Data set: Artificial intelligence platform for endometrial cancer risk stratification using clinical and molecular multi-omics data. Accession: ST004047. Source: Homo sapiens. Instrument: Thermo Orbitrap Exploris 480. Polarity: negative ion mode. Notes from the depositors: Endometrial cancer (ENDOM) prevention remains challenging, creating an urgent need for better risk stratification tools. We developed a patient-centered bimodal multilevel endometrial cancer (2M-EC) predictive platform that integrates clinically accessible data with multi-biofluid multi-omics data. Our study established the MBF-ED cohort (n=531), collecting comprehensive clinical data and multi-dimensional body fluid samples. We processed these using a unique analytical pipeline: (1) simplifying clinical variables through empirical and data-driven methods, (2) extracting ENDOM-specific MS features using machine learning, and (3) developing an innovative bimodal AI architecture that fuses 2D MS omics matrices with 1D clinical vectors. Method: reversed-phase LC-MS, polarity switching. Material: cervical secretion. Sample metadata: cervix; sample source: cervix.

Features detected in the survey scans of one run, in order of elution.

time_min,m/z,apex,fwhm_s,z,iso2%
8.72,538.351,1.9e6,4,1,-
8.72,437.327,2.8e5,8,-,-
8.73,729.454,5.3e5,3,-,-
8.73,287.222,4.0e5,7,-,-
8.73,90.954,3.9e5,24,-,-
8.73,285.271,2.7e5,9,-,-
8.73,93.734,2.5e5,11,-,-
8.75,305.197,1.2e6,17,-,-
8.75,816.675,5.2e5,5,-,-
8.75,313.148,5.0e5,7,-,-
8.75,176.887,3.8e5,6,-,-
8.75,209.880,3.1e5,9,-,-
8.75,164.889,2.9e5,5,-,-
8.75,377.269,2.9e5,7,-,-
8.75,758.505,2.6e5,7,-,-
8.76,540.366,2.7e6,4,1,-
8.76,90.843,1.4e6,26,-,-
8.76,483.369,8.2e5,4,-,-
8.76,278.249,5.1e5,3,-,-
8.76,526.351,3.9e5,3,-,-
8.76,111.009,3.8e5,22,-,-
8.76,353.269,3.1e5,6,-,-
8.76,115.040,3.0e5,13,-,-
8.76,321.243,2.9e5,3,-,-
8.77,504.309,1.8e6,3,1,-
8.77,629.403,1.1e6,4,-,-
8.77,794.529,1.0e6,31,-,-
8.77,568.362,7.9e5,3,-,-
8.77,100.040,6.5e5,44,-,-
8.77,494.325,5.7e5,3,-,-
8.77,597.423,5.6e5,3,-,-
8.77,543.341,4.3e5,3,-,-
8.77,872.638,3.2e5,7,-,-
8.78,82.505,1.2e6,18,-,-
8.78,498.354,4.6e5,3,-,-
8.78,407.280,4.2e5,4,-,-
8.78,464.346,2.8e5,13,-,-
8.78,306.199,2.3e5,9,-,-
8.79,187.097,7.9e5,5,-,-
8.79,359.145,6.7e5,7,-,-
8.79,341.269,5.6e5,4,-,-
8.79,490.330,3.9e5,3,-,-
8.79,98.025,3.0e5,46,-,-
8.79,196.885,2.8e5,11,-,-
8.79,259.010,2.3e5,5,-,-
8.80,465.358,1.4e6,5,1,-
8.80,257.212,1.3e6,5,-,-
8.80,481.236,8.2e5,4,-,-
8.80,643.288,6.5e5,4,-,-
8.80,386.195,6.4e5,3,-,-
8.80,193.884,3.3e5,7,-,-
8.80,697.480,2.7e5,9,-,-
8.81,1193.844,1.4e6,3,1,-
8.81,492.345,1.3e6,3,-,-
8.81,566.382,1.2e6,3,-,-
8.81,394.151,1.2e6,3,-,-
8.81,517.389,1.1e6,3,-,-
8.81,1058.777,8.9e5,4,1,-
8.81,383.220,6.8e5,3,-,-
8.81,126.905,5.0e5,9,-,-
8.81,391.177,4.8e5,3,-,-
8.81,118.992,3.9e5,6,-,-
8.81,874.489,3.8e5,13,-,-
8.81,869.610,2.6e5,10,-,-
8.82,792.527,2.6e6,27,-,-
8.82,271.228,2.0e6,3,-,-
8.82,1066.734,1.7e6,4,1,-
8.82,585.377,1.5e6,5,1,-
8.82,345.243,1.2e6,5,-,-
8.82,403.264,9.0e5,4,-,-
8.82,536.208,8.0e5,3,-,-
8.82,521.261,7.6e5,3,-,-
8.82,407.220,6.3e5,3,-,-
8.82,82.617,6.0e5,18,-,-
8.82,325.274,5.4e5,5,-,-
8.82,467.374,4.7e5,5,-,-
8.82,131.071,4.6e5,13,-,-
8.82,535.400,2.3e5,6,-,-
8.83,339.233,9.9e5,3,-,-
8.83,325.249,9.5e5,3,-,-
8.83,269.248,5.8e5,13,-,-
8.83,192.082,3.6e5,11,-,-
8.83,314.215,2.8e5,4,-,-
8.84,466.293,9.4e5,4,-,-
8.84,239.076,5.5e5,9,-,-
8.84,102.938,4.2e5,7,-,-
8.86,661.383,1.0e6,3,-,-
8.86,84.028,4.3e5,16,-,-
8.87,279.163,2.1e6,4,-,-
8.87,455.352,1.7e6,3,-,-
8.87,393.171,1.6e6,7,-,-
8.87,358.296,1.5e6,3,-,-
8.87,645.326,1.2e6,3,-,-
8.87,77.793,9.8e5,5,-,-
8.87,411.093,8.7e5,5,1,-
8.87,406.263,8.5e5,5,-,-
8.87,1095.746,7.0e5,5,-,-
8.87,417.301,6.4e5,7,-,-
8.87,254.623,5.3e5,6,-,-
8.87,379.156,5.3e5,5,-,-
8.87,203.941,4.1e5,12,-,-
8.87,379.358,3.7e5,11,-,-
8.88,171.103,2.3e6,3,-,-
8.88,396.146,2.0e6,7,-,-
8.88,617.356,1.7e6,4,-,-
8.88,279.179,1.0e6,4,-,-
8.88,457.236,7.6e5,3,-,-
8.88,555.272,7.0e5,3,-,-
8.88,363.185,6.4e5,5,-,-
8.88,559.472,6.3e5,3,-,-
8.88,817.527,5.4e5,5,-,-
8.88,743.498,5.1e5,3,-,-
8.89,541.350,2.3e6,5,1,-
8.89,664.065,6.0e5,6,-,-
8.89,820.593,4.0e5,5,-,-
8.90,464.314,1.6e6,3,-,-
8.90,1110.760,1.4e6,3,1,-
8.90,1094.743,7.5e5,7,-,-
8.90,74.007,5.0e5,5,-,-
8.90,283.254,5.0e5,12,-,-
8.90,476.278,5.0e5,5,-,-
8.90,178.888,4.3e5,7,-,-
8.91,102.932,1.2e6,21,-,-
8.91,437.327,6.0e5,5,-,-
8.91,438.177,5.5e5,3,-,-
8.91,194.883,5.1e5,46,-,-
8.91,393.301,4.6e5,6,-,-
8.91,197.028,4.3e5,16,-,-
8.92,297.243,2.4e6,5,1,-
8.92,489.358,7.9e5,10,-,-
8.92,673.429,6.1e5,5,-,-
8.92,491.374,5.5e5,13,-,-
8.92,205.878,4.5e5,6,-,-
8.92,214.851,3.5e5,5,-,-
8.92,157.087,3.1e5,5,-,-
8.93,311.205,1.3e6,5,-,-
8.93,117.929,1.3e6,11,-,-
8.93,757.501,5.8e5,23,-,-
8.93,255.196,5.6e5,3,-,-
8.93,242.221,5.0e5,7,-,-
8.93,716.522,5.0e5,5,-,-
8.94,112.985,1.9e6,23,-,-
8.94,514.386,1.6e6,3,-,-
8.94,299.259,1.0e6,4,-,-
8.94,449.326,7.9e5,9,-,-
8.94,826.556,4.9e5,4,-,-
8.94,131.071,4.7e5,4,-,-
8.94,134.047,3.5e5,5,-,-
8.94,200.940,3.2e5,3,-,-
8.94,83.027,3.1e5,4,-,-
8.94,165.019,3.0e5,5,-,-
8.94,89.174,3.0e5,5,-,-
8.96,283.243,2.0e6,3,1,-
8.96,321.220,2.0e6,5,-,-
8.96,570.283,1.5e6,5,1,-
8.96,793.532,1.3e6,36,-,-
8.96,82.505,1.1e6,9,-,-
8.96,795.532,6.4e5,24,-,-
8.96,916.537,6.1e5,23,-,-
8.96,776.558,4.3e5,4,-,-
8.97,403.264,1.5e6,6,-,-
8.97,265.217,9.6e5,3,-,-
8.97,313.238,9.3e5,3,-,-
8.97,431.316,5.3e5,3,-,-
8.97,542.250,5.0e5,3,-,-
8.97,761.482,3.8e5,3,-,-
8.98,224.027,8.6e5,3,-,-
8.98,225.025,7.6e5,3,-,-
8.98,481.236,6.4e5,3,-,-
8.98,750.537,3.9e5,5,-,-
8.98,191.883,3.6e5,7,-,-
8.99,335.153,1.1e6,5,-,-
8.99,321.210,1.0e6,5,-,-
8.99,937.586,4.3e5,3,-,-
8.99,869.610,4.2e5,4,-,-
9.00,568.361,1.3e6,4,-,-
9.00,503.255,1.1e6,4,-,-
9.00,561.488,7.3e5,11,-,-
9.00,851.598,4.7e5,12,-,-
9.00,91.062,4.5e5,26,-,-
9.01,443.316,9.4e5,9,-,-
9.01,742.496,8.5e5,7,-,-
9.01,344.998,8.3e5,5,-,-
9.01,849.535,7.8e5,6,-,-
9.01,373.161,6.2e5,7,-,-
9.02,386.194,2.7e6,4,1,-
9.02,625.423,2.0e6,3,-,-
9.02,75.305,1.9e6,3,-,-
9.02,1084.792,1.8e6,5,1,-
9.02,391.285,1.7e6,12,-,-
9.02,309.204,1.6e6,3,-,-
9.02,397.205,1.5e6,4,-,-
9.02,551.408,1.2e6,3,-,-
9.02,210.848,1.2e6,9,-,-
9.02,174.861,1.1e6,7,-,-
9.02,291.210,8.3e5,11,-,-
9.02,291.189,8.3e5,5,-,-
9.02,248.960,6.8e5,13,-,-
9.02,327.254,6.2e5,3,-,-
9.03,383.220,2.6e6,5,1,-
9.03,748.527,2.3e6,15,1,-
9.03,369.204,1.1e6,5,-,-
9.03,850.596,9.6e5,17,-,-
9.03,201.880,8.0e5,8,-,-
9.03,517.389,7.9e5,10,-,-
9.03,1082.776,6.1e5,3,-,-
9.03,473.306,5.5e5,5,-,-
9.04,363.184,2.3e6,5,-,-
9.04,177.860,7.0e5,10,-,-
9.04,185.154,3.9e5,8,-,-
9.05,450.299,2.4e6,3,1,-
9.05,136.892,2.2e6,11,-,-
9.05,607.369,2.0e6,7,-,-
9.05,585.377,1.5e6,3,1,-
9.05,225.222,1.0e6,4,-,-
9.05,805.507,8.8e5,6,-,-
9.05,338.187,6.8e5,5,-,-
9.07,259.243,2.6e6,3,-,-
9.07,385.236,1.1e6,3,-,-
9.07,535.400,7.3e5,9,-,-
9.08,353.215,2.5e6,5,-,-
9.08,457.236,1.6e6,3,-,-
9.08,761.481,1.2e6,4,-,-
9.08,868.605,1.2e6,18,-,-
9.08,323.189,1.1e6,5,-,-
9.08,299.259,7.8e5,3,-,-
9.09,81.296,9.6e5,4,-,-
9.09,519.404,6.8e5,8,-,-
9.09,570.283,6.7e5,5,-,-
9.09,194.883,6.6e5,4,-,-
9.10,117.929,2.4e6,11,-,-
9.10,506.324,1.8e6,3,-,-
9.10,200.859,1.5e6,9,-,-
9.10,717.455,1.3e6,5,-,-
9.10,410.161,1.3e6,7,-,-
9.10,465.358,1.2e6,8,-,-
9.10,335.189,1.1e6,6,-,-
9.10,459.251,1.1e6,3,-,-
9.10,207.878,1.1e6,10,-,-
9.10,804.567,7.4e5,5,-,-
9.10,141.003,6.9e5,5,-,-
9.11,541.350,2.5e6,3,-,-
9.11,81.297,1.6e6,3,-,-
9.11,389.291,1.2e6,4,-,-
9.11,312.254,1.2e6,3,-,-
9.11,608.373,1.1e6,5,-,-
9.11,204.879,1.0e6,9,-,-
9.11,537.415,9.5e5,3,-,-
9.11,508.270,9.4e5,5,-,-
9.11,491.316,9.4e5,11,-,-
9.11,162.914,7.8e5,7,-,-
9.11,135.895,7.3e5,13,-,-
9.12,828.574,1.9e6,15,1,-
9.12,1108.760,1.5e6,8,1,-
9.12,674.431,6.4e5,7,-,-
9.13,419.316,6.9e5,11,-,-
9.14,101.061,1.7e6,64,-,-
9.14,1084.749,1.5e6,6,-,-
9.14,585.208,1.4e6,4,-,-
9.14,1050.739,1.2e6,4,-,-
9.14,221.154,9.1e5,13,-,-
9.14,407.187,8.1e5,8,-,-
9.15,1062.809,2.1e6,3,-,-
9.15,673.429,1.6e6,9,-,-
9.15,470.258,1.2e6,3,-,-
9.15,284.223,8.5e5,7,-,-
9.16,1063.812,2.3e6,3,-,-
9.16,361.236,2.2e6,3,-,-
9.16,559.472,1.5e6,9,-,-
9.16,364.210,1.4e6,3,-,-
9.16,750.543,1.1e6,15,-,-
9.16,311.179,1.0e6,5,-,-
9.16,827.556,9.2e5,11,-,-
9.18,369.301,8.0e5,3,-,-
9.18,158.979,7.2e5,13,-,-
9.19,497.324,2.4e6,9,-,-
9.19,353.342,2.0e6,8,-,-
9.19,585.377,2.0e6,5,-,-
9.19,287.249,1.8e6,3,-,-
9.19,629.403,1.7e6,8,-,-
9.19,896.583,1.1e6,13,-,-
9.19,239.587,7.8e5,4,-,-
9.19,403.194,7.1e5,5,-,-
9.20,517.389,7.5e5,9,-,-
9.20,323.258,6.8e5,3,-,-
9.20,277.144,5.1e5,5,-,-
9.20,93.622,4.9e5,7,-,-
9.20,178.859,4.4e5,4,-,-
9.20,354.204,3.8e5,6,-,-
9.21,657.433,9.3e5,6,-,-
9.21,349.205,9.0e5,3,-,-
9.21,74.025,8.1e5,15,-,-
9.21,415.225,8.0e5,3,-,-
9.21,878.590,6.0e5,7,-,-
9.21,804.565,5.8e5,5,-,-
9.21,73.029,5.5e5,14,-,-
9.21,850.596,5.2e5,7,-,-
9.21,869.611,5.1e5,7,-,-
9.21,310.177,4.7e5,7,-,-
9.21,248.960,4.4e5,13,-,-
9.21,790.559,3.8e5,5,-,-
9.21,209.850,3.5e5,3,-,-
9.21,300.005,3.3e5,5,-,-
9.22,389.309,9.8e5,36,1,-
9.22,429.217,6.0e5,3,-,-
9.22,75.009,3.9e5,6,-,-
9.23,403.264,2.5e6,4,1,-
9.23,363.184,1.3e6,3,-,-
9.23,421.332,8.9e5,9,-,-
9.23,463.342,8.8e5,13,-,-
9.23,194.883,5.7e5,12,-,-
9.23,171.103,5.2e5,6,-,-
9.23,491.316,4.8e5,5,-,-
9.23,201.880,3.6e5,5,-,-
9.23,200.174,3.6e5,6,-,-
9.23,473.385,3.2e5,6,-,-
9.23,855.592,3.1e5,4,-,-
9.23,239.067,2.3e5,5,-,-
9.23,621.304,2.3e5,4,-,-
9.24,409.272,2.3e6,4,1,-
9.24,895.580,1.9e6,11,-,-
9.24,998.778,1.3e6,3,1,25
9.24,554.312,9.5e5,5,-,-
9.24,1024.794,8.9e5,3,1,-
9.24,323.220,8.6e5,3,-,-
9.24,647.320,6.7e5,4,-,-
9.24,246.075,5.5e5,8,-,-
9.24,205.878,5.0e5,7,-,-
9.24,844.553,3.1e5,5,-,-
9.24,520.268,3.0e5,3,-,-
9.24,257.239,2.9e5,5,-,-
9.24,132.920,2.9e5,5,-,-
9.25,353.281,8.8e5,3,-,-
9.25,794.529,7.7e5,13,-,-
9.25,494.361,5.0e5,3,-,-
9.25,231.059,4.2e5,3,-,-
9.25,97.931,4.0e5,5,-,-
9.25,321.210,4.0e5,5,-,-
9.25,174.861,3.8e5,6,-,-
9.25,162.914,3.5e5,6,-,-
9.25,405.140,3.0e5,5,-,-
9.26,285.271,5.2e5,6,-,-
9.26,236.930,3.9e5,7,-,-
9.26,117.056,3.7e5,5,-,-
9.26,441.203,3.7e5,3,-,-
9.26,279.614,3.5e5,8,-,-
9.26,589.446,3.3e5,6,-,-
9.26,313.238,3.3e5,5,-,-
9.26,471.348,3.0e5,5,-,-
9.26,98.025,2.6e5,5,-,-
9.28,613.408,1.7e6,5,1,-
9.28,299.259,1.3e6,3,-,-
9.28,564.239,7.9e5,3,-,-
9.28,499.363,7.2e5,4,-,-
9.28,533.384,3.2e5,4,-,-
9.28,851.598,3.1e5,5,-,-
9.29,117.929,2.4e6,7,-,-
9.29,367.231,1.7e6,16,-,-
9.29,539.431,1.7e6,3,-,-
9.29,496.268,1.5e6,4,-,-
9.29,285.243,1.3e6,4,-,-
9.29,770.560,7.5e5,9,-,-
9.29,90.731,6.9e5,8,-,-
9.29,519.405,6.0e5,7,-,-
9.29,562.491,4.3e5,5,-,-
9.30,446.336,1.5e6,8,-,-
9.30,883.533,1.4e6,19,1,-
9.30,573.452,1.1e6,5,-,-
9.30,131.071,5.9e5,21,-,-
9.30,787.531,5.7e5,8,-,-
9.30,745.487,4.4e5,3,-,-
9.31,341.269,1.2e6,5,-,-
9.31,84.800,8.3e5,6,-,-
9.31,83.931,4.1e5,10,-,-
9.32,466.330,2.1e6,3,-,-
9.32,591.462,1.7e6,11,1,-
9.32,421.226,7.6e5,6,-,-
9.32,421.203,6.6e5,6,-,-
9.32,118.992,6.4e5,8,-,-
9.32,846.618,6.2e5,11,-,-
9.32,813.547,5.5e5,13,-,-
9.32,220.935,4.1e5,11,-,-
9.33,117.928,2.7e6,3,-,-
9.33,1122.777,1.4e6,5,1,-
9.33,424.177,9.9e5,7,-,-
9.33,544.265,8.4e5,7,-,-
9.33,1041.765,5.7e5,5,-,-
9.33,241.574,5.5e5,11,-,-
9.33,172.890,4.3e5,11,-,-
9.33,778.538,4.3e5,11,-,-
9.34,158.893,2.1e6,64,-,-
9.34,516.345,1.4e6,5,-,-
9.34,439.125,1.1e6,4,-,-
9.34,367.358,9.4e5,5,-,-
9.34,689.414,7.9e5,3,-,-
9.34,311.295,7.3e5,17,-,-
9.34,368.234,6.3e5,7,-,-
9.34,383.193,5.8e5,3,-,-
9.34,325.194,5.7e5,5,-,-
9.34,260.638,5.1e5,5,-,-
